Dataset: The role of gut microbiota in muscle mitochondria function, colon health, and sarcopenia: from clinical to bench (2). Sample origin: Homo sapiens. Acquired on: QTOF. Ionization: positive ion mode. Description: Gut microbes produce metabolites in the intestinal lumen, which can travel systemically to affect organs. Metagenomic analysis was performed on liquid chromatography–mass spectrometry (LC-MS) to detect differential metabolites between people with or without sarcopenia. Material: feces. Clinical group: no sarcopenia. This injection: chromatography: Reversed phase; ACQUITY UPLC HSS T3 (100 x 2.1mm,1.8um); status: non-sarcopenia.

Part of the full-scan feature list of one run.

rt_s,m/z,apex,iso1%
56,257.978,1.5e3,-
57,132.102,1.2e4,7
58,131.118,8.8e4,4
58,114.092,4.7e4,5
58,118.086,3.6e4,4
58,101.060,2.3e4,4
58,100.076,1.7e4,5
58,55.055,2.0e3,-
58,229.155,1.6e3,-
58,56.050,1.5e3,-
58,83.050,1.4e3,-
58,140.071,5.7e3,-
58,231.134,1.6e3,-
59,86.097,5.6e3,-
59,130.108,1.8e3,-
59,160.134,2.1e5,5
59,154.098,3.5e4,5
59,95.061,7.6e3,5
59,112.087,4.0e3,-
59,141.066,2.0e3,-
59,123.055,1.5e3,-
60,251.975,6.7e3,8
60,105.982,1.5e3,-
60,265.112,5.3e3,13
60,122.072,4.0e3,-
60,192.962,3.3e3,-
60,90.483,3.2e3,-
61,79.022,4.0e5,1
61,146.118,1.6e5,4
61,179.147,2.5e4,5
61,132.113,3.6e3,-
61,70.065,2.7e3,-
61,63.999,2.7e3,-
62,149.107,2.5e3,-
63,145.134,1.5e5,-
63,128.107,4.8e4,5
63,99.092,2.3e3,-
63,167.115,1.6e3,-
65,168.113,1.6e4,7
65,139.050,4.2e3,-
66,230.187,3.2e5,8
66,100.076,6.1e3,-
66,189.124,2.0e3,-
67,219.134,3.9e3,11
67,96.044,2.4e3,-
67,200.176,2.0e3,-
67,175.108,1.7e3,-
67,182.082,3.8e4,7
67,124.039,6.3e3,-
67,162.058,6.1e3,9
67,150.058,5.5e3,-
67,133.032,2.7e3,-
67,88.039,2.6e3,14
67,104.053,1.9e3,-
67,112.050,1.5e3,-
68,215.140,3.6e5,7
68,72.081,4.9e4,4
68,137.046,8.0e3,6
68,165.055,4.4e3,10
68,226.071,2.6e3,-
68,204.134,2.4e3,-
68,231.144,2.2e3,-
68,136.062,2.2e3,-
68,164.074,1.6e3,-
68,168.065,1.6e3,-
68,273.145,1.3e4,11
68,136.076,5.1e3,8
68,288.194,1.6e3,-
68,189.076,1.5e3,-
69,227.139,3.7e4,7
69,145.134,3.6e4,-
69,128.107,1.2e4,8
69,84.081,4.2e3,-
69,69.070,3.8e3,-
69,233.149,1.6e3,-
69,258.181,3.9e3,14
69,296.099,3.6e3,17
69,153.066,3.6e3,-
70,251.974,3.0e3,-
70,153.035,1.8e4,7
70,174.124,9.5e3,8
70,125.040,7.4e3,-
70,247.129,3.4e3,-
70,97.045,3.3e3,-
70,170.061,2.9e3,-
70,229.118,2.2e3,-
71,176.092,2.8e3,-
72,86.097,2.6e5,3
72,132.103,2.2e5,3
72,159.150,5.4e4,6
72,142.123,3.8e3,-
72,230.104,4.6e4,7
72,270.095,2.0e4,8
72,194.081,9.5e3,10
72,286.069,6.4e3,11
72,212.091,4.9e3,9
72,517.199,2.8e3,-
72,301.143,1.6e3,-
73,209.129,1.8e3,13
73,226.155,6.1e3,12
74,229.155,1.2e4,10
74,187.155,1.9e3,-
75,166.073,3.6e4,5
75,161.007,2.8e3,-
76,165.131,5.5e3,7
76,217.155,1.5e3,-
77,121.065,7.2e3,8
77,294.155,6.9e3,13
77,189.043,4.5e3,7
77,137.046,2.5e3,-
77,162.055,2.2e3,-
78,276.144,1.7e3,-
79,212.091,2.1e3,13
79,203.139,1.7e3,-
80,244.202,3.6e4,10
81,157.097,4.3e4,6
81,196.106,2.1e4,6
81,174.124,7.4e3,8
81,98.060,3.6e3,-
81,131.118,1.8e3,-
81,369.222,1.5e3,-
81,115.087,8.3e3,5
82,332.265,5.0e3,16
82,227.149,1.9e3,-
82,159.150,6.5e4,6
83,142.123,1.0e4,9
85,151.061,2.8e3,-
86,168.063,3.8e3,-
86,153.066,2.5e3,-
86,86.061,1.8e4,4
86,217.155,1.3e4,-
86,146.081,1.8e3,-
87,137.045,2.2e3,-
89,434.189,7.6e4,13
89,182.067,1.7e3,-
89,182.129,1.5e3,-
90,152.057,2.1e3,-
90,254.162,5.0e4,7
90,195.113,1.9e3,-
93,190.945,2.1e3,-
93,124.024,2.5e3,-
94,184.060,2.1e3,-
94,210.076,1.8e3,-
95,245.161,6.9e3,12
96,100.076,3.0e3,-
96,219.134,2.7e3,12
97,382.149,1.5e3,21
100,114.948,8.4e3,6
100,260.160,3.3e3,11
100,246.145,2.4e3,13
100,172.977,2.1e3,-
100,173.961,1.3e4,-
100,72.938,4.0e3,-
101,155.975,5.6e3,-
101,158.997,3.9e3,-
101,214.987,3.4e3,-
101,101.950,2.4e3,-
101,131.950,1.8e3,-
102,98.976,5.5e4,2
102,150.055,2.2e3,-
102,212.091,1.6e3,-
102,268.105,1.1e5,7
102,136.062,1.8e4,5
102,140.002,6.3e3,-
102,203.139,4.6e3,12
102,230.186,1.5e3,-
104,157.018,3.8e3,8
104,132.102,3.6e3,-
104,86.097,3.6e3,-
104,219.134,2.6e3,-
104,226.071,1.8e3,21
104,233.149,9.3e3,9
104,189.124,6.0e3,8
105,203.059,2.0e3,-
105,232.003,1.8e3,-
105,209.129,1.5e3,-
106,223.144,3.5e3,15
107,173.129,5.4e4,6
107,195.111,2.0e4,6
107,131.118,1.3e4,6
107,114.092,7.9e3,9
108,252.109,3.0e4,10
108,136.062,1.4e4,-
108,173.165,7.1e3,7
108,264.054,3.5e3,12
109,120.081,2.7e5,5
109,166.087,2.3e5,5
109,103.055,2.2e4,6
109,131.049,8.2e3,8
109,253.155,6.4e3,-
109,77.039,5.6e3,7
109,107.049,4.8e3,9
109,275.196,4.5e3,12
109,79.055,2.7e3,-
109,91.055,2.3e3,-
109,93.070,1.9e3,-
109,149.060,3.1e3,-
110,285.145,1.7e5,9
110,307.126,1.4e3,-
110,299.045,2.8e3,16
111,258.218,1.3e4,11
111,367.150,1.9e3,-
112,181.097,5.6e3,12
112,198.100,2.4e3,19
112,127.050,2.2e3,-
112,169.097,2.0e3,-
112,168.090,1.7e3,-
112,153.066,1.4e3,-
113,201.102,3.7e3,-
113,261.144,4.6e3,12
113,243.134,3.2e3,14
113,203.139,2.7e3,17
113,154.050,1.4e3,-
114,231.084,2.0e3,-
114,171.113,1.1e5,6
114,210.121,4.6e4,6
114,115.087,1.6e4,5
114,188.140,1.3e4,9
114,98.060,5.2e3,-
114,397.253,3.2e3,19
114,226.095,2.5e3,-
115,229.154,1.4e3,-
117,281.135,4.4e3,24
117,138.023,2.4e3,-
118,100.077,1.1e6,4
118,122.058,5.1e4,4
118,198.044,3.1e4,6
118,297.112,1.7e4,10
118,273.029,7.7e3,8
118,199.144,6.4e3,9
118,82.065,5.0e3,-
118,399.154,4.6e3,18
118,300.087,4.4e3,-
118,396.180,4.3e3,18
118,119.050,4.2e3,-
118,214.016,3.7e3,11
118,312.077,3.2e3,-
118,372.097,3.2e3,19
118,69.516,2.6e3,-
118,168.583,2.5e3,16
118,182.066,2.3e3,23
118,213.008,2.0e3,-
118,313.084,2.0e3,-
118,380.203,1.5e3,29
118,372.135,1.5e3,-
118,201.018,2.6e3,-
118,242.113,2.4e3,-
120,247.129,2.4e3,-
120,328.139,1.9e3,20
120,260.092,1.7e3,-
121,231.170,1.6e4,10
121,86.097,3.0e3,-
121,279.134,1.6e3,-
121,173.165,2.7e4,7
121,156.139,3.1e3,-
122,182.079,1.6e4,6
122,160.097,1.0e4,8
122,217.104,5.9e3,8
122,195.122,2.9e3,-
122,261.144,2.1e3,-
122,243.134,1.4e3,-
123,401.189,1.5e3,-
124,220.118,9.5e4,6
124,242.100,4.9e4,7
124,273.192,8.5e3,11
124,258.068,4.0e3,-
124,461.210,3.7e3,18
124,202.107,3.2e3,-
124,196.097,2.2e3,-
124,90.056,2.1e3,-
124,184.097,1.4e3,-
126,79.021,7.1e3,-
126,319.129,5.0e3,17
126,295.165,2.4e3,17
127,409.146,1.9e3,17
127,247.129,2.9e3,13
129,298.176,9.4e3,14
131,231.170,4.0e4,9
131,253.152,1.9e3,-
131,72.081,2.9e3,-
133,284.197,9.7e4,9
133,266.186,1.9e3,-
134,409.146,2.5e3,19
135,187.145,3.4e4,7
135,209.126,1.1e4,-
135,131.118,5.2e3,-
135,114.092,2.6e3,-
135,128.107,1.7e3,-
136,185.129,2.6e3,-
136,145.134,2.0e3,-
136,229.155,7.9e3,-
136,162.055,1.4e3,-
137,116.070,1.5e3,-
138,201.102,2.1e3,-
139,105.070,5.5e3,7
139,275.110,2.5e3,-
139,122.096,2.2e3,-
139,216.102,1.8e3,24
141,267.170,1.6e4,12
141,210.129,6.8e3,12
141,368.167,1.5e3,-
142,192.095,6.6e3,-
142,193.102,3.6e3,13
142,191.089,1.4e3,-
142,291.134,2.6e3,-
143,188.071,2.0e4,8
143,146.060,1.7e3,-
143,255.113,1.7e3,-
143,261.131,2.5e4,6
143,239.149,1.6e4,8
143,205.097,1.4e4,10
143,256.175,1.9e3,-
143,277.106,1.7e3,-
144,254.186,3.8e3,13
144,231.170,7.3e3,10
144,257.063,3.8e3,11
145,268.166,7.1e3,12
145,213.123,3.2e3,-
145,185.012,2.6e3,-
145,225.123,1.8e3,-
145,269.113,1.5e3,-
145,146.117,1.5e3,-
146,200.047,1.2e4,8
146,154.042,7.6e3,8
147,234.134,3.7e4,7
147,256.116,1.8e4,7
147,86.061,1.9e3,-
147,272.087,1.6e3,-
149,199.060,2.9e3,-
149,144.048,1.9e3,-
149,139.039,1.9e3,-
153,265.155,3.7e3,15
154,317.113,2.8e3,17
154,267.134,1.6e3,-
154,101.950,2.4e3,-
155,367.149,2.1e3,-
156,281.149,1.9e3,-
156,190.123,2.3e4,11
156,91.055,4.2e3,-
156,319.134,3.2e3,15
157,207.150,2.7e5,8
157,245.186,7.6e3,10
157,72.081,4.3e3,-
158,210.112,3.1e3,-
159,305.157,3.0e4,9
159,300.202,1.7e4,9
159,283.175,1.3e4,11
159,321.131,2.6e3,-
160,234.133,1.5e3,-
161,298.212,1.9e3,-
161,265.105,3.6e3,-
161,207.102,3.6e3,17
162,295.165,2.7e3,17
162,183.112,1.5e3,-
163,201.159,1.7e3,-
163,314.175,1.4e3,-
164,215.082,3.7e3,13
164,318.202,1.4e3,-
165,210.112,1.0e4,-
165,245.186,6.1e3,12
165,114.091,4.2e3,-
166,181.097,2.9e4,8
166,169.097,1.3e4,8
166,198.100,6.1e3,12
166,153.066,4.8e3,-
166,168.089,4.7e3,-
166,166.074,4.5e3,-
166,183.076,3.6e3,-
166,229.081,3.2e3,15
166,225.123,2.9e3,-
166,215.102,2.8e3,-
166,179.081,2.4e3,-
166,183.112,1.9e3,-
166,151.086,1.8e3,-
166,197.092,1.8e3,-
166,154.073,1.7e3,-
166,271.129,1.5e3,-
166,227.102,1.4e3,-
168,161.108,2.3e3,-
168,201.160,1.7e3,-
168,144.081,2.8e4,8
168,298.097,3.0e3,17
169,310.147,3.2e3,20
169,196.097,4.1e3,-
170,229.097,1.9e3,-
170,130.159,1.6e3,-
171,295.165,2.4e3,23
172,221.165,3.0e3,17
173,344.228,2.7e4,10
173,349.183,1.8e4,10
173,327.202,5.3e3,-
173,365.157,2.4e3,-
173,142.976,1.4e3,-
174,291.174,3.6e3,16
175,303.134,5.4e3,15
175,234.133,3.7e3,13
175,256.116,1.6e3,-
176,217.098,1.4e3,-
177,162.055,2.2e4,7
177,208.060,1.3e4,10
